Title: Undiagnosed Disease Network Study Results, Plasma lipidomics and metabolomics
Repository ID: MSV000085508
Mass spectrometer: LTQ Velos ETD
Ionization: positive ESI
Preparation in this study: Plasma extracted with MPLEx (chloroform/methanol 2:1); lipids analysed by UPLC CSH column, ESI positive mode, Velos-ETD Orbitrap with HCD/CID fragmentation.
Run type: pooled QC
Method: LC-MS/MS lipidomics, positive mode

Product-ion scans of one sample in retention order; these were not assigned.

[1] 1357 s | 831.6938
strong (>30%): 184.061
medium (5-30%): 813.734
weak (<5%): 802.541

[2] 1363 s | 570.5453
strong (>30%): 225.249 272.328 299.291
medium (5-30%): 149.196 328.365 496.577 553.482
weak (<5%): 121.157 273.178 283.309

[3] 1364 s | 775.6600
strong (>30%): 184.050
medium (5-30%): 185.056 756.708 757.704
weak (<5%): 186.050 650.772

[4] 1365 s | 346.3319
strong (>30%): 272.313
medium (5-30%): 81.117 95.131 111.127 121.109 135.104 149.182 271.284 328.353
weak (<5%): 107.067 109.140 112.118 115.134 122.151 123.115 125.150 139.124 163.180

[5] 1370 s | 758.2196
strong (>30%): 149.045 184.073 281.051 299.061 341.018
medium (5-30%): 147.065 221.084 225.043 239.095 285.009 326.965 344.976 355.070 359.028 415.036 429.088
weak (<5%): 167.055 475.004

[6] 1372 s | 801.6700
strong (>30%): 184.077
medium (5-30%): 185.039 782.780 783.791
weak (<5%): 186.035

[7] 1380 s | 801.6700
strong (>30%): 184.035
medium (5-30%): 185.035 782.661 783.762
weak (<5%): 186.104

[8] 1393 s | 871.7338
strong (>30%): 688.699 812.883 813.788
medium (5-30%): 631.949 633.254 687.966 689.652 741.681 812.212 836.005 850.962 852.017 852.834 853.800 854.845
weak (<5%): 667.554 862.434 863.261

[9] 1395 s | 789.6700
strong (>30%): 184.094
medium (5-30%): 185.035 770.768 771.790
weak (<5%): 186.056

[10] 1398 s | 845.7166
strong (>30%): 184.073
medium (5-30%): 104.107 185.076 264.268 491.799 520.827 521.331 521.829 522.331 612.606 613.605 630.621
weak (<5%): 124.999 186.077 492.292 637.364 639.366 798.095

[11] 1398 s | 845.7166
strong (>30%): 836.534 837.382
medium (5-30%): 184.161 521.030 521.978 530.065 530.886 531.506 630.726 631.726 662.707 807.130 816.105 816.843 827.720
weak (<5%): 786.649 787.685 807.827

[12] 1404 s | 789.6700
strong (>30%): 184.071
medium (5-30%): 185.064 770.756 771.808
weak (<5%): 186.084

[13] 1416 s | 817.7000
strong (>30%): 184.068
medium (5-30%): 185.056 186.080 799.832
weak (<5%): 757.652 788.654

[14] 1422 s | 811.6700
strong (>30%): 184.073 628.599 752.592
medium (5-30%): 146.982 811.666
weak (<5%): 606.617 627.589 751.577

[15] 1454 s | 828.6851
strong (>30%): 184.049 798.501
medium (5-30%): 632.750 633.773 768.870 799.445 810.899
weak (<5%): 634.768 769.728 811.770 819.073

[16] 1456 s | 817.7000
strong (>30%): 184.062 799.690
medium (5-30%): 185.034 186.053

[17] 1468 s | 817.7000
strong (>30%): 184.074 799.749
medium (5-30%): 185.054 186.077
weak (<5%): 693.730 757.657

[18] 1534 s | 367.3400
strong (>30%): 133.071 145.125 147.125 159.108 173.149 219.203 241.226 255.203 307.184 349.231
medium (5-30%): 187.200 201.147 213.132 227.156 237.123 247.310 273.273 309.204

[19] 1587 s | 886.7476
strong (>30%): 575.601 577.595 869.865
medium (5-30%): 613.560 851.778 868.062 869.138
weak (<5%): 277.259 573.614 589.544 601.681 603.629

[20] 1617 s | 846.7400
strong (>30%): 829.837
medium (5-30%): 546.539 547.547 548.570 549.553 550.593 551.555 572.562 573.560 574.585 575.580 600.593 601.589 811.811 828.971
weak (<5%): 571.541 576.558 577.550

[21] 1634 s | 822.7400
strong (>30%): 522.559 523.543 548.596 549.581 550.592 551.564 576.595 577.605 805.853
medium (5-30%): 521.558 524.579 525.550 547.573 575.624 578.594 579.608 604.627 605.624

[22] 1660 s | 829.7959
strong (>30%): 523.471 570.546
medium (5-30%): 95.085 225.221 272.295
weak (<5%): 97.100 109.101 111.117 121.101 123.117 135.117 254.287 299.257

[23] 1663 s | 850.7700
strong (>30%): 549.595 550.626 551.610 576.617 577.631 578.646 579.621 833.935
medium (5-30%): 575.610 604.652 605.646 833.180
weak (<5%): 552.604 603.636

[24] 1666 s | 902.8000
strong (>30%): 601.584 602.575 603.545 604.532 605.525 884.848 885.843
medium (5-30%): 867.831
weak (<5%): 866.775

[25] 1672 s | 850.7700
strong (>30%): 551.553 552.536 553.497 576.579 577.536
medium (5-30%): 549.549 550.531 575.601 578.535 579.532 833.756
weak (<5%): 548.551 605.575 815.744

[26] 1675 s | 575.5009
strong (>30%): 263.246 313.295 319.264 339.297
medium (5-30%): 121.071 135.101 137.125 149.093 161.100 175.139 237.276 239.219 245.241 265.285 301.193 311.279 501.530 519.484

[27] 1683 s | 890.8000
strong (>30%): 590.626 591.621 592.625 593.629 602.623 603.607 873.926
medium (5-30%): 576.599 577.621 588.667 589.619 601.640 604.599 605.647 616.636 617.652 855.909 872.846

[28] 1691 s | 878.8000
strong (>30%): 577.730 578.649 579.534 604.638 605.585
medium (5-30%): 603.693 860.920 861.912

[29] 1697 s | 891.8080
strong (>30%): 591.675 592.584 603.630 604.688
medium (5-30%): 575.624 576.688 577.672 578.730 590.861 593.614 594.664 609.664 618.661 873.950 875.003
weak (<5%): 563.641 617.952 620.836

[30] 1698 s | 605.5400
strong (>30%): 266.321 530.579
medium (5-30%): 267.329 319.326 320.397 322.366 339.398 340.362 341.353 531.554 548.568

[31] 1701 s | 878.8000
strong (>30%): 577.655 578.638 579.610 604.673 605.637
medium (5-30%): 575.665 576.646 580.631 581.648 603.635 861.918
weak (<5%): 607.636 860.896

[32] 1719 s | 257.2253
strong (>30%): 135.086 147.097 149.134 161.147 175.158 201.145 257.224
medium (5-30%): 81.097 95.094 107.108 109.119 121.092 133.161 163.197 173.144 187.141 215.165 229.238

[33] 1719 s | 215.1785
strong (>30%): 105.061 119.091 121.093 133.110 145.114 159.134 173.096 187.137
medium (5-30%): 81.084 93.032 95.118 107.128 131.035
weak (<5%): 149.159

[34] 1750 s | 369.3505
strong (>30%): 135.091 149.111 161.127 175.152 189.159 203.177 215.168 229.203 233.212 243.207 257.202 259.241 273.294 287.246
medium (5-30%): 205.165 217.163 219.198 247.240

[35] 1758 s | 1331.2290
strong (>30%): 457.338 673.646 674.784 680.749 681.658 782.367 1158.052 1160.182 1246.567 1287.454 1291.955 1298.304 1313.548 1314.600
medium (5-30%): 786.604 1122.368 1188.200 1202.572

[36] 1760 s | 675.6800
strong (>30%): 305.257 306.242 307.251
weak (<5%): 369.433 370.345 371.402 657.505 658.577

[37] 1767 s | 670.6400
strong (>30%): 303.279 369.393 612.401 652.631 653.510
medium (5-30%): 283.332 284.347 311.275 367.369 370.446 532.589 539.426 541.465 583.468 594.581 610.489 611.351 634.751

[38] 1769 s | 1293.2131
strong (>30%): 1040.164 1041.910 1231.694 1233.248 1238.896 1275.452
medium (5-30%): 857.767 911.265 1012.188 1037.090 1200.458 1205.468 1207.498 1220.679 1230.665 1249.125 1262.484 1285.029

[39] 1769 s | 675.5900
strong (>30%): 305.331 306.286
medium (5-30%): 307.264
weak (<5%): 369.390 370.430

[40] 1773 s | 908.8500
strong (>30%): 606.686 607.683 608.685 609.659
medium (5-30%): 578.639 579.622 605.685 634.712 635.724 891.983
weak (<5%): 577.643 580.658 581.627 625.724 633.739 890.970

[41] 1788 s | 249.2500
strong (>30%): 118.119 132.132
medium (5-30%): 231.154
weak (<5%): 189.208 203.173 207.155

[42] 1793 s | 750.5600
strong (>30%): 95.085 102.127 214.186 283.262 283.689 417.758 507.425 550.791 591.152 636.472 639.580 639.791 669.573 673.578 689.530 729.467 732.768

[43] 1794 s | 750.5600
strong (>30%): 665.202 690.595 692.491 732.696
medium (5-30%): 283.233 382.220 620.500 649.571 666.196 676.497 687.411 689.606 691.681 706.398 714.354 723.694 731.603 733.735

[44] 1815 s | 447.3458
strong (>30%): 85.088 99.087 141.095 142.138 289.214 290.141 447.349
medium (5-30%): 86.108 100.133 149.047 307.185 308.192 388.253 413.285 429.455 430.318 431.253
weak (<5%): 363.027

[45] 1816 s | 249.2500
strong (>30%): 132.164
medium (5-30%): 118.106 231.109

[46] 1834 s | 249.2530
strong (>30%): 132.159
medium (5-30%): 118.103 231.175
weak (<5%): 203.156

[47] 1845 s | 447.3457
strong (>30%): 85.121 141.121 142.143 289.094 290.126 308.168
medium (5-30%): 86.114 99.058 149.006 307.164 318.241 388.300 390.130 412.134 413.179 429.345 430.254 431.200

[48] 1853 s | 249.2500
strong (>30%): 132.134
medium (5-30%): 231.154
weak (<5%): 189.074 203.246

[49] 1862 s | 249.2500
strong (>30%): 132.134
medium (5-30%): 118.099 231.172
weak (<5%): 189.085

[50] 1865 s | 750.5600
strong (>30%): 283.265 419.947 680.392 689.534 732.758 750.553
medium (5-30%): 126.919 129.064 202.138 247.740 307.719 320.122 372.837 619.154 656.832

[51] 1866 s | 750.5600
strong (>30%): 620.333 690.517 692.458 732.345 733.277
medium (5-30%): 494.307 507.440 614.488 661.992 662.677 665.368 676.558 689.460 691.334 707.408 714.591 715.463 741.753

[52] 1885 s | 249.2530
strong (>30%): 118.125 132.117
medium (5-30%): 231.154
weak (<5%): 189.186 203.135

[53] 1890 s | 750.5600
strong (>30%): 283.262 306.144 347.060 404.691 417.758 656.894 673.517 689.542 690.543 710.481 732.769 750.550
medium (5-30%): 163.193 219.264 343.231 381.351 424.063

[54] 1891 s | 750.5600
strong (>30%): 665.346 689.830 690.607 692.479 732.714 733.626
medium (5-30%): 283.205 533.770 620.375 626.616 629.242 662.509 704.368 707.482 714.382 715.411 731.908 741.649

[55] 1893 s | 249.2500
strong (>30%): 132.128
medium (5-30%): 118.104 231.109
weak (<5%): 203.171

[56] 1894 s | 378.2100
strong (>30%): 90.890 99.044 116.089 123.080 135.973 251.040 284.119 317.145 319.161 357.251 359.255 360.174 360.256 375.807

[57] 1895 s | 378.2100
strong (>30%): 318.141 360.208 361.222
medium (5-30%): 99.062 101.109 113.106 195.166 196.169 231.210 248.283 290.222 315.310 319.232 320.219 321.325 334.287 342.374 343.216

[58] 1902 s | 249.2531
strong (>30%): 132.110
medium (5-30%): 118.095 231.131
weak (<5%): 189.087 203.055 207.046

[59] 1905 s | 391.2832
strong (>30%): 149.040 150.099 280.149 374.185 391.288
medium (5-30%): 114.155 167.029 168.121 261.106 262.162 279.180 332.046 333.140 357.276 375.222
weak (<5%): 334.161 348.225 356.156

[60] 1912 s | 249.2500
strong (>30%): 118.103 132.107
medium (5-30%): 231.126
weak (<5%): 189.071 191.082 203.218 207.105

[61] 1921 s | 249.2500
strong (>30%): 132.108
medium (5-30%): 118.122 231.166

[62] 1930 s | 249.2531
strong (>30%): 118.130 132.117
medium (5-30%): 231.158
weak (<5%): 207.156

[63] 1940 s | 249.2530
strong (>30%): 132.132
medium (5-30%): 118.124 231.105
weak (<5%): 189.203 207.166

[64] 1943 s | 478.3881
strong (>30%): 460.407 461.307 478.381
medium (5-30%): 391.280 393.002 415.460 418.279 419.237 420.236 421.290 433.304 434.345 442.467 443.397 459.544
weak (<5%): 309.308 365.259 435.386

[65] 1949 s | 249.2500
strong (>30%): 132.091
medium (5-30%): 118.092 231.149
weak (<5%): 189.110 203.153

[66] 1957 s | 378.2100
strong (>30%): 318.244 360.318 361.282
medium (5-30%): 95.109 97.118 113.123 123.052 195.154 248.196 289.360 290.250 293.074 319.196 320.146 334.267 336.356 342.230 343.153

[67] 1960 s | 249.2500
strong (>30%): 118.158 132.152
medium (5-30%): 231.169
weak (<5%): 189.224 203.224 207.106

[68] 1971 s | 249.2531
strong (>30%): 118.092 132.107
medium (5-30%): 231.155

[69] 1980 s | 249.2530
strong (>30%): 132.105
medium (5-30%): 118.117 231.148
weak (<5%): 189.190

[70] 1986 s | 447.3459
strong (>30%): 141.117 142.118 289.234 290.155 308.211 447.351
medium (5-30%): 85.107 99.092 100.120 149.062 307.084 362.980 388.158 390.189 403.404 413.259 430.167 431.203

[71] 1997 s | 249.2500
strong (>30%): 132.122
medium (5-30%): 118.145 231.184
weak (<5%): 203.210

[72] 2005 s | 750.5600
strong (>30%): 130.924 140.040 149.071 163.212 201.875 203.031 283.264 292.246 378.258 395.948 583.251 622.638 623.207 634.978 690.531 693.676 732.761

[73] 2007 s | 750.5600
strong (>30%): 732.702 750.558
medium (5-30%): 620.456 665.313 690.544 692.388 706.129 714.089 731.783 733.583
weak (<5%): 283.245 626.686 662.417 663.408 689.692 691.468 704.627 715.552

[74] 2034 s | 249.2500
strong (>30%): 132.124
medium (5-30%): 118.147 231.145
weak (<5%): 189.120

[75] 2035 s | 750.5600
strong (>30%): 102.128 152.978 154.814 258.772 269.247 272.796 283.262 373.672 405.213 491.515 575.237 617.458 675.223 709.765 732.762 750.555
medium (5-30%): 186.967 433.305

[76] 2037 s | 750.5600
strong (>30%): 732.643 750.559
medium (5-30%): 662.341 665.246 689.821 690.529 692.398 706.387 715.334 733.417
weak (<5%): 494.378 620.499 648.673 663.535 676.736 687.284 714.208 731.639

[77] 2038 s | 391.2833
strong (>30%): 149.006 149.996 279.194 280.132 374.289 375.162
medium (5-30%): 71.090 113.042 167.027 168.031 195.194 261.203 262.149 332.063 333.204 356.125 357.201 373.395
